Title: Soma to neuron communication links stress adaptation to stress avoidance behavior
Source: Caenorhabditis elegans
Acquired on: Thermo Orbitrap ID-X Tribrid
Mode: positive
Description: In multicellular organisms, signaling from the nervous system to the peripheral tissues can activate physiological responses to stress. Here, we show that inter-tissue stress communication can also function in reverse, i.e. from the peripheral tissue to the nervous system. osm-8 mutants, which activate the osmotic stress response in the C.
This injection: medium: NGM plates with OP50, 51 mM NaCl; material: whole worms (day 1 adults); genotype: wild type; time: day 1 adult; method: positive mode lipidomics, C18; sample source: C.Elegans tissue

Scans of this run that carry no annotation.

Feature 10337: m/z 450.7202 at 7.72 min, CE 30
mz_values = [58.272,83.050,92.607,168.391,205.719,411.033];
intensity_values = [89,87,81,88,100,87];

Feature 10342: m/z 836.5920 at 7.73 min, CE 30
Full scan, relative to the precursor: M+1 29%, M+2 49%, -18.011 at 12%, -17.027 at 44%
mz_values = [184.073];
intensity_values = [100];

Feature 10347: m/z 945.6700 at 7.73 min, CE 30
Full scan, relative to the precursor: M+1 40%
mz_values = [140.003,184.073,524.311,828.557];
intensity_values = [5,100,6,8];

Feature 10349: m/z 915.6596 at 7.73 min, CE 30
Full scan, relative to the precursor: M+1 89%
mz_values = [184.073,415.906,419.029,566.681,633.002];
intensity_values = [100,65,62,62,63];

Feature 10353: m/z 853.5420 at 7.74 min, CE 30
mz_values = [125.000,146.982,184.073,669.482,670.481,794.473];
intensity_values = [3,5,100,4,8,3];

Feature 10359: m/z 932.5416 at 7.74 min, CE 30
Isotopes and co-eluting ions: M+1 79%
mz_values = [110.339,167.592,184.076,667.471];
intensity_values = [24,26,29,100];

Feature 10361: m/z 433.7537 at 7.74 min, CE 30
mz_values = [71.531,88.112,89.229,123.502,129.336,209.634,232.013];
intensity_values = [39,100,39,43,45,39,47];

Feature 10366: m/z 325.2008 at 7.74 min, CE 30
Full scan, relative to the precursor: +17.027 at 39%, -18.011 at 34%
mz_values = [141.447,145.825,167.480,225.964,299.795];
intensity_values = [93,85,100,91,90];

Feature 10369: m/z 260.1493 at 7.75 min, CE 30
mz_values = [82.395,82.903,240.756];
intensity_values = [98,100,87];

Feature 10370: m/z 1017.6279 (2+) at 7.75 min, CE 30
mz_values = [166.159,181.789,216.124,768.458,791.526,999.139,999.642,1000.148,1832.123,1833.127,1834.151];
intensity_values = [31,9,15,9,10,71,100,52,25,12,15];

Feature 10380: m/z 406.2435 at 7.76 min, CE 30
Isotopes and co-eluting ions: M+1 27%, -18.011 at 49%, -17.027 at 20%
mz_values = [54.165,55.417,57.351,62.536,64.250,102.828,249.040];
intensity_values = [100,84,74,83,75,73,73];

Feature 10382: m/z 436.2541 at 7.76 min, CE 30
mz_values = [57.069,90.087,111.144,144.994,149.023,191.199,205.224];
intensity_values = [28,27,31,28,100,28,28];

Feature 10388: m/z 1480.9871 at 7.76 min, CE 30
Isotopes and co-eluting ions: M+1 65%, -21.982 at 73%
mz_values = [184.073,228.281,393.418,1233.366];
intensity_values = [100,7,8,7];

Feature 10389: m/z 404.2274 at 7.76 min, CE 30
mz_values = [73.219,88.112,91.364,105.197,232.637];
intensity_values = [84,100,81,76,83];

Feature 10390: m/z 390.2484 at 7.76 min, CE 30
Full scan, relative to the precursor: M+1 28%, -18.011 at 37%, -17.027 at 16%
mz_values = [71.085,88.112,149.023,175.192];
intensity_values = [23,15,100,12];

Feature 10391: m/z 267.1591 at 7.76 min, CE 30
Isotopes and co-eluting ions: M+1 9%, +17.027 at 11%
mz_values = [54.761];
intensity_values = [100];

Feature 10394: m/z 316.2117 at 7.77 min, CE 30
mz_values = [86.003,111.045,157.798,316.209];
intensity_values = [47,100,54,66];

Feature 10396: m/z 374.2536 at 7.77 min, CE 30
mz_values = [87.970,88.112,111.078,113.060,123.081,137.049,162.015,178.983,324.350,352.004];
intensity_values = [57,100,50,50,57,52,58,50,51,59];

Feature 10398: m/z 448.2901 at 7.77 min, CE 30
mz_values = [50.985,88.112,101.049,351.374];
intensity_values = [42,100,44,44];

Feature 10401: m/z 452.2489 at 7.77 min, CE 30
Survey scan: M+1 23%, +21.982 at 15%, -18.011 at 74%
mz_values = [68.886,123.963,133.086,136.737];
intensity_values = [87,90,100,85];

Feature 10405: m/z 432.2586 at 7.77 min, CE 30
mz_values = [88.112,163.953,193.236,400.972];
intensity_values = [100,71,61,71];

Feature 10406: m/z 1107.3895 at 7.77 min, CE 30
mz_values = [123.117,184.170,202.107,228.745,577.690,1065.018,1107.399];
intensity_values = [78,89,100,63,58,70,87];

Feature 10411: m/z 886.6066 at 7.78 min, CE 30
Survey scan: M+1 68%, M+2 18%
mz_values = [184.053,184.073,365.388];
intensity_values = [7,100,3];

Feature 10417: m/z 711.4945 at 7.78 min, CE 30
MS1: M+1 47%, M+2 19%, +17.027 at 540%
mz_values = [85.562,136.222,271.816];
intensity_values = [96,100,92];

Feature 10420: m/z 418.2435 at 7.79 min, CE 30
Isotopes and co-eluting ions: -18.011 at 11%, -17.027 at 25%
mz_values = [58.888,88.112,224.228,276.041,357.941];
intensity_values = [63,100,62,62,63];

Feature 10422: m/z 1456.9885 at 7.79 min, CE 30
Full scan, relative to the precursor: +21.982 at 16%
mz_values = [184.073,219.083,220.802,240.144,250.997,804.565];
intensity_values = [100,4,4,4,5,5];

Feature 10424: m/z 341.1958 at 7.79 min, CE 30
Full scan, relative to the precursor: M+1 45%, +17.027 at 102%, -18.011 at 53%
mz_values = [61.092,64.090,209.907,231.077,305.329,309.879];
intensity_values = [92,84,81,87,80,100];

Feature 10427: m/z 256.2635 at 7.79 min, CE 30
mz_values = [74.020,121.121,160.014,256.263];
intensity_values = [18,15,16,100];

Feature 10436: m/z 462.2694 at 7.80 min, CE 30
mz_values = [53.375,83.067,85.257,100.699,200.376];
intensity_values = [98,91,100,94,90];

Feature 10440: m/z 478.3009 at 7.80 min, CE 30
mz_values = [52.413,78.749,82.327,88.112];
intensity_values = [23,25,25,100];
